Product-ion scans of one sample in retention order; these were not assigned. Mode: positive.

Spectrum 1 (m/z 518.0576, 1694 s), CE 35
219.175 <4.2>, 388.936 <9.7>, 413.017 <100.0>

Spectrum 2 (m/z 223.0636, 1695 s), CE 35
207.035 <100.0>, 209.030 <7.2>

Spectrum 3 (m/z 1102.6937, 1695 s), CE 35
339.178 <7.0>, 485.295 <23.9>, 486.315 <18.8>, 504.332 <6.2>, 607.230 <7.4>, 608.348 <6.0>, 647.271 <38.0>, 648.299 <19.5>
665.244 <100.0>, 666.219 <60.5>, 789.838 <7.5>, 891.412 <7.9>, 892.474 <14.0>, 970.896 <11.3>, 1043.378 <12.4>, 1044.490 <18.5>
1083.434 <17.7>, 1084.531 <35.6>

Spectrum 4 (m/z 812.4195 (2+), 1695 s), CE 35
666.731 <15.4>, 680.241 <23.9>, 681.050 <47.6>, 723.206 <16.9>, 736.874 <60.9>, 737.586 <100.0>, 738.475 <7.6>, 788.912 <22.7>
789.620 <8.1>, 794.208 <13.3>, 802.745 <11.9>, 1066.558 <5.6>, 1067.483 <5.9>, 1164.547 <6.4>, 1165.609 <12.1>, 1166.625 <16.3>
1222.692 <5.7>, 1223.619 <6.6>

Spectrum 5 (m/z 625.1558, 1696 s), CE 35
177.125 <7.1>, 195.107 <5.0>, 287.098 <32.7>, 338.983 <32.2>, 381.181 <9.4>, 395.203 <9.7>, 412.505 <6.1>, 413.261 <46.9>
415.232 <7.1>, 593.326 <7.3>, 607.209 <100.0>, 608.349 <10.2>

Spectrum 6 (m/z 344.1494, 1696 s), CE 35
145.104 <6.5>, 177.068 <100.0>

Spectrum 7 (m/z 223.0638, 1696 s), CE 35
207.047 <100.0>, 209.003 <6.3>

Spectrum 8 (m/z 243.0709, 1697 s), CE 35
145.174 <4.4>, 169.127 <12.8>, 172.870 <6.8>, 183.152 <10.7>, 189.111 <5.6>, 197.079 <9.4>, 198.959 <10.2>, 200.136 <6.4>
202.087 <100.0>, 212.884 <6.9>, 214.025 <7.3>, 215.068 <6.0>, 221.097 <4.4>, 222.134 <19.5>, 223.998 <10.7>, 225.139 <77.7>
226.253 <6.2>

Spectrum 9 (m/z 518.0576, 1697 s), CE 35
388.874 <8.8>, 412.997 <100.0>

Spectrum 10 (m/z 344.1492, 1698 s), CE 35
145.106 <6.8>, 177.029 <100.0>

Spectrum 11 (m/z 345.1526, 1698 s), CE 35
145.040 <7.0>, 145.993 <5.3>, 177.005 <100.0>, 178.025 <79.6>

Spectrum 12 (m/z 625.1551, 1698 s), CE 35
287.053 <17.0>, 339.040 <21.4>, 381.213 <17.0>, 395.289 <14.1>, 413.311 <38.8>, 415.254 <12.0>, 593.370 <12.0>, 606.062 <5.4>
607.263 <100.0>, 608.316 <5.1>

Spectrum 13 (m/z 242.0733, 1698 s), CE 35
121.040 <10.4>, 170.164 <14.9>, 177.063 <13.6>, 182.970 <12.8>, 185.234 <13.1>, 186.189 <8.0>, 187.154 <9.1>, 192.124 <5.2>
198.206 <5.3>, 200.929 <100.0>, 204.080 <20.6>, 205.885 <23.5>, 214.053 <23.3>, 217.065 <10.5>, 221.007 <5.2>, 224.183 <49.4>
225.173 <8.0>, 236.894 <5.2>

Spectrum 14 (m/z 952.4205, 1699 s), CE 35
757.609 <14.2>, 758.345 <19.0>, 797.281 <5.9>, 829.068 <9.0>, 902.405 <4.4>, 919.366 <26.2>, 920.283 <100.0>

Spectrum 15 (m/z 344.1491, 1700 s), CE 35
145.009 <7.3>, 177.044 <100.0>

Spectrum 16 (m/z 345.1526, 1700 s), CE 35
145.020 <7.1>, 146.043 <4.6>, 177.062 <100.0>, 178.065 <77.6>

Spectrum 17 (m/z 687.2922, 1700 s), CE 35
344.122 <100.0>, 558.552 <16.8>, 669.310 <5.3>

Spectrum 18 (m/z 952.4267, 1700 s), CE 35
609.241 <4.2>, 722.077 <5.4>, 757.445 <6.7>, 758.243 <13.3>, 797.245 <6.5>, 829.302 <7.9>, 920.228 <100.0>

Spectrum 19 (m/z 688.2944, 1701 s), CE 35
344.243 <100.0>, 345.222 <39.5>, 475.327 <5.0>, 558.724 <13.4>, 608.086 <4.7>, 670.260 <9.8>

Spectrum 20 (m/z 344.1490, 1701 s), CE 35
145.043 <6.4>, 177.063 <100.0>

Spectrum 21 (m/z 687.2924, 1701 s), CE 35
344.112 <100.0>

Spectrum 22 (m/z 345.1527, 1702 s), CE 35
145.023 <7.9>, 145.998 <4.8>, 177.068 <100.0>, 178.037 <73.3>

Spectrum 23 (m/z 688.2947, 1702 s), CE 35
344.230 <100.0>, 345.247 <65.6>, 396.708 <4.0>, 558.778 <23.6>, 559.430 <8.0>, 584.525 <4.9>, 641.893 <4.8>, 665.956 <8.3>
669.491 <7.0>, 670.484 <8.8>

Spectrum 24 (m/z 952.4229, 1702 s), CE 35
592.295 <4.1>, 593.360 <6.1>, 608.123 <5.8>, 609.210 <9.9>, 722.277 <4.0>, 757.133 <4.8>, 758.253 <17.8>, 797.349 <4.6>
829.283 <9.6>, 919.509 <11.7>, 920.266 <100.0>

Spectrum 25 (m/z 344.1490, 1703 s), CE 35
145.124 <7.5>, 177.058 <100.0>

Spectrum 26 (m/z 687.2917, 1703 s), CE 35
344.134 <100.0>

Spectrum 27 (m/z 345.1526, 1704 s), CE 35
145.066 <7.4>, 146.105 <4.8>, 177.057 <100.0>, 178.143 <74.1>

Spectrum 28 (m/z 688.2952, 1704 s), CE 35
344.153 <100.0>, 345.216 <60.7>, 407.168 <7.1>, 503.533 <4.9>, 538.380 <4.2>, 558.323 <16.5>, 559.347 <13.4>, 570.161 <7.0>
582.124 <5.1>, 641.810 <6.1>, 652.298 <4.9>, 670.191 <8.2>

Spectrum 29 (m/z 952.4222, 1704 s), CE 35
441.088 <4.6>, 442.223 <4.5>, 592.286 <5.2>, 593.161 <12.2>, 608.069 <13.8>, 609.155 <21.0>, 722.210 <5.8>, 740.268 <4.8>
757.388 <6.6>, 758.271 <26.8>, 796.270 <4.6>, 797.239 <5.8>, 829.245 <6.3>, 919.418 <35.4>, 920.325 <100.0>

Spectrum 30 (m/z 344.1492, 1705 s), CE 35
145.150 <6.5>, 177.056 <100.0>

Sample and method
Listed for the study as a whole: Allium tuberosum, Allium fistulosum x Allium tuberosum, Allium fistulosum, blank sample
MS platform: LTQ-FT (Thermo Fisher Scientific)
This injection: tissue: leaf; cultivar: Nakamidori; organism: Allium fistulosum x Allium tuberosum
Data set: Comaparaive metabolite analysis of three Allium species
